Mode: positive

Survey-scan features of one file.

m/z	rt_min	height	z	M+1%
236.945	0.10	9.1e0	-	-
135.949	0.12	1.5e1	-	-
107.949	0.13	1.3e1	-	-
115.966	0.17	1.0e1	-	-
145.932	0.18	2.8e1	-	-
135.953	0.19	1.5e1	-	-
159.970	0.20	1.2e1	-	-
111.974	0.21	9.2e0	-	-
107.951	0.24	1.1e1	-	-
145.937	0.25	3.2e1	-	-
135.948	0.25	1.6e1	-	-
275.882	0.25	9.1e0	-	-
114.969	0.25	1.5e1	-	-
139.967	0.33	1.3e1	-	-
163.942	0.35	1.0e1	-	-
182.971	0.36	1.6e1	-	-
142.961	0.36	1.3e1	-	-
112.961	0.36	1.2e1	-	-
139.024	0.37	1.0e1	-	-
114.969	0.41	1.2e1	-	-
117.936	0.42	2.6e1	-	-
128.956	0.46	3.9e1	-	-
145.961	0.49	1.3e1	-	-
118.947	0.49	1.2e1	-	-
154.971	0.49	1.0e1	-	-
107.950	0.50	1.1e1	-	-
102.093	0.51	8.6e0	-	-
258.893	0.52	1.1e1	-	-
186.963	0.53	2.2e1	-	-
145.928	0.54	1.8e1	-	-
241.884	0.55	1.4e1	-	-
128.952	0.56	4.4e1	-	-
107.955	0.61	1.4e1	-	-
114.968	0.63	1.5e1	-	-
143.963	0.64	2.6e1	-	-
241.890	0.64	1.9e1	-	-
139.026	0.65	1.5e1	-	-
145.932	0.67	1.7e1	-	-
146.167	0.68	2.1e1	-	-
133.000	0.69	4.5e1	-	-
203.921	0.69	2.5e1	-	-
101.027	0.69	1.4e1	-	-
612.895	0.70	4.9e1	-	-
450.907	0.70	4.4e1	-	-
498.916	0.70	4.3e1	-	-
611.889	0.70	4.3e1	-	-
105.006	0.70	3.4e1	-	-
130.020	0.70	3.3e1	-	-
497.914	0.70	3.3e1	-	-
556.855	0.70	3.1e1	-	-
272.948	0.70	2.7e1	-	-
582.886	0.70	2.3e1	-	-
680.850	0.70	2.0e1	-	-
124.047	0.70	1.2e1	-	-
129.032	0.71	4.9e1	-	-
215.914	0.71	3.6e1	-	-
301.895	0.71	3.3e1	-	-
152.038	0.71	3.2e1	-	-
327.900	0.71	2.8e1	-	-
870.822	0.71	2.7e1	-	-
116.989	0.71	2.7e1	-	-
726.851	0.71	2.6e1	-	-
757.838	0.71	2.4e1	-	-
869.842	0.71	2.3e1	-	-
242.000	0.71	2.2e1	-	-
753.854	0.71	2.2e1	-	-
569.832	0.71	1.6e1	-	-
110.544	0.71	1.1e1	-	-
153.952	0.71	1.1e1	-	-
105.967	0.71	1.0e1	-	-
232.927	0.72	3.9e1	-	-
263.938	0.72	3.5e1	-	-
156.017	0.72	3.0e1	-	-
872.822	0.72	1.8e1	-	-
308.892	0.72	1.6e1	-	-
151.951	0.72	1.5e1	-	-
367.880	0.72	1.4e1	-	-
102.022	0.72	1.2e1	-	-
472.827	0.72	9.1e0	-	-
267.931	0.73	2.3e1	-	-
830.655	0.77	4.9e1	-	-
1318.411	0.78	4.5e1	-	-
1150.483	0.79	4.6e1	-	-
120.068	0.85	4.2e1	-	-
598.138	0.85	2.6e1	-	-
149.065	0.86	4.8e1	-	-
262.104	0.86	3.5e1	-	-
118.087	0.87	3.4e1	-	-
305.132	0.88	2.9e1	-	-
277.030	0.88	1.6e1	-	-
467.992	0.89	2.3e1	-	-
370.009	0.90	1.9e1	-	-
166.920	0.90	1.3e1	-	-
134.050	0.93	4.5e1	-	-
109.032	0.94	3.9e1	-	-
307.109	0.95	3.4e1	-	-
187.108	0.95	3.0e1	-	-
204.089	0.95	3.0e1	-	-
1067.317	0.95	3.0e1	-	-
115.041	0.95	2.7e1	-	-
370.076	0.95	2.1e1	-	-
217.131	0.96	4.8e1	-	-
776.110	0.96	3.5e1	-	-
385.102	0.96	3.5e1	-	-
112.052	0.96	3.4e1	-	-
1178.260	0.96	2.3e1	-	-
146.093	0.96	3.9e1	-	-
836.128	0.96	3.8e1	-	-
775.144	0.96	3.0e1	-	-
106.049	0.97	1.1e1	-	-
499.109	0.98	2.5e1	-	-
533.062	0.98	2.0e1	-	-
531.062	0.99	4.5e1	-	-
494.007	0.99	1.8e1	-	-
210.948	0.99	1.6e1	-	-
858.095	0.99	1.4e1	-	-
495.014	1.00	4.0e1	-	-
435.029	1.00	1.1e1	-	-
321.962	1.01	2.0e1	-	-
460.206	1.02	3.9e1	-	-
307.030	1.02	1.1e1	-	-
159.947	1.02	9.1e0	-	-
396.035	1.03	3.6e1	-	-
368.000	1.04	1.6e1	-	-
143.037	1.04	9.1e0	-	-
113.968	1.05	1.9e1	-	-
157.011	1.06	3.6e1	-	-
531.068	1.07	2.3e1	-	-
101.025	1.07	1.0e1	-	-
128.951	1.07	1.7e1	-	-
324.975	1.07	1.4e1	-	-
116.071	1.07	1.1e1	-	-
321.970	1.08	2.4e1	-	-
275.993	1.09	2.6e1	-	-
349.078	1.09	1.0e1	-	-
333.968	1.11	1.5e1	-	-
322.974	1.12	4.3e1	-	-
321.965	1.12	3.0e1	-	-
393.986	1.12	2.7e1	-	-
143.956	1.12	1.5e1	-	-
172.984	1.12	1.1e1	-	-
113.964	1.12	2.1e1	-	-
133.061	1.12	1.8e1	-	-
231.975	1.13	2.0e1	-	-
325.042	1.15	3.0e1	-	-
111.032	1.15	1.0e1	-	-
363.001	1.16	1.9e1	-	-
114.970	1.18	1.4e1	-	-
259.958	1.20	9.1e0	-	-
275.992	1.21	2.7e1	-	-
127.041	1.21	9.2e0	-	-
338.110	1.22	1.2e1	-	-
514.135	1.23	2.4e1	1	25
143.961	1.25	1.9e1	-	-
193.927	1.25	9.1e0	-	-
111.031	1.25	9.1e0	-	-
152.058	1.27	2.9e1	-	-
130.967	1.27	2.8e1	-	-
145.967	1.27	1.8e1	-	-
275.996	1.28	1.8e1	-	-
127.042	1.28	1.0e1	-	-
145.960	1.29	1.8e1	-	-
169.990	1.29	1.0e1	-	-
356.158	1.29	1.7e1	-	-
217.955	1.30	1.0e1	-	-
101.024	1.31	1.9e1	-	-
145.050	1.31	9.1e0	-	-
128.954	1.32	3.4e1	-	-
124.040	1.32	1.9e1	-	-
161.094	1.33	4.4e1	-	-
113.966	1.34	3.7e1	-	-
247.045	1.34	3.1e1	-	-
329.946	1.34	1.0e1	-	-
130.970	1.34	2.7e1	-	-
143.039	1.35	2.1e1	-	-
141.017	1.35	2.0e1	-	-
145.934	1.38	1.6e1	-	-
186.955	1.38	1.4e1	-	-
102.054	1.39	8.6e0	-	-
130.966	1.40	2.3e1	-	-
283.950	1.41	1.4e1	-	-
158.962	1.42	3.9e1	-	-
307.026	1.42	1.8e1	-	-
514.128	1.42	1.0e1	-	-
130.049	1.43	1.8e1	-	-
364.079	1.43	9.1e0	-	-
104.055	1.44	2.6e1	-	-
465.976	1.44	2.6e1	-	-
212.949	1.45	1.2e1	-	-
128.952	1.46	2.4e1	-	-
123.010	1.47	3.0e1	-	-
329.939	1.47	1.9e1	-	-
244.994	1.47	1.7e1	-	-
213.957	1.47	1.2e1	-	-
431.046	1.48	1.8e1	-	-
431.953	1.48	1.7e1	-	-
364.054	1.48	1.5e1	-	-
445.973	1.48	1.3e1	-	-
451.992	1.49	3.2e1	-	-
363.549	1.49	1.6e1	-	-
695.918	1.49	1.5e1	-	-
157.014	1.50	4.6e1	-	-
147.030	1.50	3.2e1	-	-
263.961	1.50	2.8e1	-	-
189.127	1.50	2.7e1	-	-
335.948	1.51	2.6e1	-	-
287.981	1.51	2.4e1	-	-
289.983	1.51	2.1e1	-	-
201.959	1.51	2.6e1	-	-
409.026	1.51	1.7e1	-	-
140.001	1.51	1.0e1	-	-
229.158	1.52	3.9e1	-	-
348.074	1.52	3.0e1	-	-
291.958	1.52	2.4e1	-	-
247.043	1.52	1.4e1	-	-
346.127	1.53	2.7e1	-	-
153.045	1.56	1.5e1	-	-
113.965	1.57	2.8e1	-	-
182.968	1.57	9.1e0	-	-
130.050	1.58	4.2e1	-	-
256.133	1.58	2.8e1	-	-
365.107	1.59	1.2e1	-	-
111.028	1.61	1.4e1	-	-
186.961	1.61	1.4e1	-	-
114.973	1.61	1.2e1	-	-
643.164	1.62	1.6e1	-	-
114.968	1.62	1.3e1	-	-
117.938	1.62	1.2e1	-	-
211.970	1.62	2.1e1	-	-
241.884	1.64	9.1e0	-	-
292.138	1.65	1.2e1	-	-
121.064	1.67	1.9e1	-	-
323.085	1.67	1.4e1	-	-
643.175	1.67	2.6e1	-	-
514.131	1.69	1.7e1	-	-
156.970	1.69	1.1e1	-	-
104.105	1.69	9.4e0	-	-
147.048	1.70	1.3e1	-	-
323.082	1.72	1.4e1	-	-
107.953	1.72	1.0e1	-	-
117.938	1.73	1.5e1	-	-
145.932	1.73	1.8e1	-	-
261.059	1.73	1.1e1	-	-
644.193	1.73	9.1e0	-	-
229.156	1.73	9.1e0	-	-
130.050	1.75	3.5e1	-	-
135.949	1.77	1.2e1	-	-
143.961	1.78	2.4e1	-	-
190.073	1.78	1.0e1	-	-
348.068	1.80	1.1e1	-	-
330.067	1.82	3.7e1	-	-
343.995	1.84	2.4e1	-	-
111.025	1.84	1.6e1	-	-
229.161	1.85	3.7e1	-	-
130.969	1.86	4.1e1	-	-
205.041	1.87	2.3e1	-	-
524.199	1.87	1.1e1	-	-
217.121	1.87	1.0e1	-	-
166.063	1.88	4.7e1	-	-
666.089	1.88	3.7e1	-	-
148.049	1.88	1.7e1	-	-
304.159	1.88	1.2e1	-	-
355.081	1.89	4.6e1	-	-
130.052	1.89	4.4e1	-	-
290.981	1.89	3.4e1	-	-
152.060	1.89	3.0e1	-	-
538.140	1.89	3.0e1	-	-
219.140	1.89	1.6e1	-	-
298.570	1.89	2.1e1	-	-
114.964	1.89	1.4e1	-	-
535.199	1.89	1.1e1	-	-
486.128	1.89	9.1e0	-	-
269.162	1.90	3.7e1	-	-
143.961	1.90	1.4e1	-	-
115.965	1.90	1.1e1	-	-
259.051	1.91	3.3e1	-	-
112.960	1.92	9.1e0	-	-
205.039	1.93	1.6e1	-	-
117.935	1.93	1.2e1	-	-
186.958	1.95	2.1e1	-	-
182.971	1.95	1.4e1	-	-
169.981	1.95	1.0e1	-	-
462.253	1.96	1.3e1	-	-
350.088	1.96	1.2e1	-	-
114.973	1.97	1.5e1	-	-
117.939	1.98	1.0e1	-	-
121.066	1.99	1.6e1	-	-
411.010	2.00	1.4e1	-	-
229.156	2.01	2.2e1	-	-
111.020	2.01	1.3e1	-	-
233.151	2.03	3.3e1	-	-
116.071	2.04	2.4e1	-	-
128.954	2.09	4.5e1	-	-
143.956	2.09	1.1e1	-	-
171.997	2.10	9.1e0	-	-
145.933	2.13	1.8e1	-	-
184.066	2.13	1.6e1	-	-
153.022	2.13	1.0e1	-	-
156.032	2.15	1.4e1	-	-
422.116	2.16	1.7e1	-	-
186.961	2.17	4.2e1	-	-
117.935	2.18	9.1e0	-	-
569.141	2.21	9.1e0	-	-
112.959	2.22	1.4e1	-	-
236.943	2.23	9.1e0	-	-
143.962	2.24	1.3e1	-	-
112.016	2.24	9.4e0	-	-
268.106	2.25	1.0e1	-	-
306.046	2.26	1.6e1	-	-
169.978	2.26	1.0e1	-	-
203.142	2.27	2.8e1	-	-
160.077	2.27	4.2e1	-	-
114.972	2.27	1.8e1	-	-
112.963	2.27	1.3e1	-	-
111.021	2.28	2.5e1	-	-
100.510	2.28	1.1e1	-	-
303.150	2.31	1.3e1	-	-
140.048	2.31	9.3e0	-	-
159.968	2.32	1.0e1	-	-
186.958	2.33	3.1e1	-	-
286.151	2.34	1.4e1	-	-
243.054	2.36	1.2e1	-	-
241.890	2.36	1.1e1	-	-
314.180	2.38	1.3e1	-	-
117.935	2.40	1.0e1	-	-
112.019	2.41	1.1e1	-	-
321.096	2.43	9.7e0	-	-
114.970	2.44	1.5e1	-	-
215.139	2.44	1.4e1	-	-
169.981	2.45	1.1e1	-	-
187.063	2.45	9.1e0	-	-
186.962	2.46	3.0e1	-	-
111.025	2.48	2.4e1	-	-
145.934	2.51	1.4e1	-	-
171.027	2.52	2.4e1	-	-
114.974	2.52	1.3e1	-	-
169.975	2.55	9.1e0	-	-
103.055	2.55	3.0e1	-	-
179.071	2.59	2.4e1	-	-
114.971	2.59	1.5e1	-	-
434.161	2.60	2.9e1	-	-
111.019	2.62	2.5e1	-	-
112.959	2.64	1.2e1	-	-
169.050	2.65	1.1e1	-	-
111.985	2.66	1.4e1	-	-
157.134	2.66	9.9e0	-	-
433.182	2.68	9.1e0	-	-
281.150	2.69	4.0e1	-	-
139.027	2.69	1.1e1	-	-
143.958	2.69	1.0e1	-	-
111.023	2.73	2.3e1	-	-
360.213	2.73	1.2e1	-	-
173.129	2.74	1.7e1	-	-
132.103	2.74	1.1e1	-	-
171.029	2.75	1.2e1	-	-
258.888	2.76	9.1e0	-	-
516.228	2.77	1.3e1	-	-
308.098	2.77	2.5e1	-	-
404.150	2.78	2.9e1	-	-
260.166	2.79	2.6e1	-	-
159.968	2.80	1.3e1	-	-
169.979	2.81	8.5e0	-	-
110.017	2.82	1.2e1	-	-
154.993	2.87	1.1e1	-	-
115.967	2.88	1.4e1	-	-
186.959	2.88	4.4e1	-	-
111.020	2.91	3.2e1	-	-
110.021	2.91	1.2e1	-	-
111.982	2.92	1.5e1	-	-
145.936	2.93	1.6e1	-	-
158.003	2.95	9.5e0	-	-
141.959	2.96	3.7e1	1	16
114.967	2.97	9.1e0	-	-
205.054	2.98	1.2e1	-	-
100.508	3.01	1.0e1	-	-
159.967	3.01	9.9e0	-	-
143.965	3.01	9.3e0	-	-
115.965	3.04	1.3e1	-	-
171.994	3.04	1.1e1	-	-
145.931	3.05	1.8e1	-	-
502.123	3.05	1.3e1	-	-
110.019	3.05	8.5e0	-	-
186.959	3.06	3.8e1	-	-
128.956	3.08	4.3e1	-	-
231.171	3.09	3.7e1	-	-
259.046	3.09	2.3e1	-	-
229.159	3.11	3.2e1	-	-
115.966	3.11	1.7e1	-	-
111.022	3.12	3.0e1	-	-
111.980	3.14	1.0e1	-	-
112.016	3.15	1.2e1	-	-
700.161	3.15	3.4e1	-	-
112.961	3.15	1.4e1	-	-
139.024	3.15	9.1e0	-	-
156.963	3.16	1.0e1	-	-
441.105	3.16	9.1e0	-	-
111.987	3.18	1.5e1	-	-
130.068	3.19	1.9e1	-	-
146.061	3.20	3.2e1	-	-
263.145	3.20	2.0e1	-	-
